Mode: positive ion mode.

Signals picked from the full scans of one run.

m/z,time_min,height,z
847.503,7.07,5.2e3,2
546.777,7.08,3.2e4,-
626.301,7.08,1.2e4,1
625.312,7.08,1.9e4,-
614.337,7.08,9.5e3,1
332.630,7.08,8.1e3,2
315.649,7.08,8.0e3,1
546.899,7.08,7.3e3,-
630.302,7.08,7.0e3,-
631.329,7.09,2.7e4,1
323.638,7.09,1.9e4,2
646.278,7.09,1.7e4,1
535.329,7.11,8.8e3,-
214.918,7.12,7.9e3,1
441.297,7.12,6.8e3,-
496.339,7.12,5.5e3,1
125.987,7.13,5.1e4,-
273.650,7.13,3.6e4,2
508.572,7.13,3.6e4,1
490.328,7.13,3.3e4,1
367.320,7.13,3.1e4,1
503.243,7.13,2.2e4,-
425.266,7.14,1.3e4,1
403.283,7.14,7.8e3,1
548.838,7.14,5.5e3,2
513.294,7.15,1.7e4,1
413.272,7.15,5.4e3,-
550.627,7.15,7.1e4,1
588.340,7.15,2.3e4,1
634.338,7.15,2.1e4,1
550.810,7.15,2.1e4,-
572.613,7.15,1.9e4,-
533.387,7.15,1.1e4,-
84.960,7.15,1.0e4,-
657.345,7.15,9.8e3,1
295.678,7.15,6.5e3,-
336.648,7.15,6.5e3,1
672.294,7.15,5.5e3,1
651.328,7.15,5.4e3,1
550.935,7.15,5.3e3,-
569.362,7.16,8.0e3,2
110.009,7.16,6.9e3,-
488.358,7.17,2.1e4,-
142.979,7.17,9.9e3,-
167.013,7.18,5.3e3,-
217.107,7.18,5.2e3,-
225.911,7.18,8.0e3,-
564.263,7.20,2.7e4,1
279.096,7.20,1.5e4,1
526.549,7.20,7.0e3,-
354.290,7.20,6.6e3,-
582.232,7.20,5.8e3,1
548.296,7.20,6.6e4,1
341.305,7.20,3.7e4,1
282.638,7.20,3.1e4,2
341.178,7.20,1.9e4,1
359.152,7.20,6.2e3,-
768.575,7.20,5.2e3,-
867.539,7.21,1.5e4,1
285.221,7.21,8.2e3,-
893.554,7.21,5.6e3,-
865.525,7.21,5.6e3,-
567.274,7.21,7.4e3,-
253.649,7.22,2.4e4,-
300.290,7.22,6.3e3,-
479.243,7.22,5.6e3,-
969.593,7.22,3.9e4,1
931.647,7.22,3.2e4,1
392.292,7.22,2.7e4,1
477.314,7.22,2.2e4,2
484.250,7.22,2.0e4,-
735.417,7.22,1.6e4,1
478.327,7.22,1.4e4,-
502.261,7.22,1.3e4,1
265.166,7.22,1.2e4,2
261.643,7.22,1.1e4,2
463.255,7.22,1.1e4,1
953.621,7.22,1.1e4,1
423.286,7.22,1.0e4,1
716.591,7.22,8.9e3,1
926.551,7.22,7.6e3,1
991.601,7.22,6.4e3,-
736.936,7.22,5.9e3,2
445.269,7.23,5.2e4,1
312.327,7.23,4.6e4,1
448.318,7.23,4.2e4,-
488.538,7.23,3.7e4,-
522.248,7.23,3.7e4,1
468.002,7.23,3.2e4,-
466.942,7.23,3.1e4,-
450.334,7.23,3.0e4,1
469.116,7.23,2.3e4,-
987.568,7.23,9.3e3,1
975.607,7.23,8.6e3,1
244.654,7.23,8.5e3,2
425.301,7.23,8.5e3,-
388.392,7.23,6.6e3,-
254.154,7.23,6.5e3,-
757.554,7.23,6.0e3,-
504.780,7.23,5.9e3,1
468.562,7.23,5.8e3,1
471.832,7.24,1.1e4,-
534.303,7.24,1.0e4,-
744.591,7.24,8.1e3,-
283.137,7.24,9.4e3,1
508.607,7.25,1.1e4,-
510.622,7.25,3.3e4,-
507.333,7.25,1.0e4,2
379.283,7.25,9.2e3,1
274.168,7.25,6.4e3,-
456.404,7.26,4.2e4,1
282.635,7.26,2.3e4,-
473.297,7.26,1.0e4,1
274.673,7.26,2.2e4,2
354.295,7.27,6.9e3,-
282.277,7.27,6.3e3,-
865.522,7.27,5.4e3,-
485.110,7.27,1.1e4,1
482.419,7.28,1.8e4,1
534.358,7.28,1.8e4,1
496.340,7.28,1.2e4,1
104.107,7.28,2.3e4,1
570.276,7.28,5.5e3,-
279.233,7.29,2.5e4,1
317.179,7.29,5.6e3,-
598.383,7.30,1.9e4,1
538.387,7.30,1.4e4,1
560.370,7.30,8.7e3,1
492.572,7.31,4.8e4,1
265.650,7.31,2.2e4,1
487.250,7.31,1.3e4,-
530.294,7.31,1.2e4,1
320.331,7.32,9.0e3,1
492.744,7.32,8.0e3,-
516.342,7.32,7.8e3,-
340.393,7.33,3.5e4,-
534.388,7.33,2.0e4,1
263.237,7.33,2.4e4,1
337.274,7.33,2.4e4,-
197.121,7.33,2.3e4,2
377.265,7.33,2.2e4,1
558.388,7.33,1.7e4,1
439.237,7.33,1.4e4,1
355.286,7.33,1.2e4,1
245.227,7.33,1.2e4,1
287.683,7.33,5.8e3,2
319.192,7.34,5.2e3,-
398.761,7.36,5.3e3,-
552.329,7.38,2.1e4,-
326.305,7.38,9.8e3,1
143.959,7.38,6.7e3,-
574.310,7.38,5.4e3,-
399.769,7.39,1.1e4,2
421.266,7.39,7.1e3,-
217.104,7.39,6.8e3,-
184.986,7.39,8.9e3,-
185.115,7.39,5.8e3,-
553.330,7.39,5.4e3,1
412.777,7.39,5.4e3,-
361.234,7.40,1.3e4,-
752.527,7.40,5.6e3,-
735.415,7.41,2.4e4,1
496.339,7.41,1.7e4,1
492.572,7.43,1.3e4,-
538.386,7.43,4.4e4,1
514.326,7.43,4.1e4,1
560.372,7.43,1.8e4,1
279.096,7.44,1.9e4,-
730.530,7.44,7.7e3,-
559.384,7.45,5.3e3,-
536.407,7.46,3.5e4,-
351.218,7.46,2.9e4,1
805.552,7.46,2.8e4,-
329.576,7.46,1.9e4,-
293.226,7.46,1.8e4,1
540.342,7.46,1.6e4,1
558.387,7.46,1.3e4,1
754.533,7.46,1.2e4,1
782.851,7.46,7.5e3,-
766.567,7.46,7.1e3,-
717.411,7.46,6.7e3,-
259.166,7.46,6.2e3,-
115.053,7.46,6.0e3,-
735.392,7.46,5.9e3,1
215.179,7.46,5.9e3,-
269.227,7.46,5.8e3,-
802.519,7.46,5.3e3,-
128.063,7.46,5.2e3,-
383.166,7.47,1.0e4,1
435.180,7.47,8.4e3,1
259.170,7.47,6.5e3,-
794.576,7.47,5.4e3,-
247.167,7.47,5.2e3,-
744.589,7.47,9.3e3,-
502.327,7.48,1.2e4,1
522.361,7.48,8.4e3,-
480.346,7.48,6.8e4,1
584.404,7.48,8.1e3,1
562.421,7.49,3.2e4,1
491.274,7.49,1.8e4,-
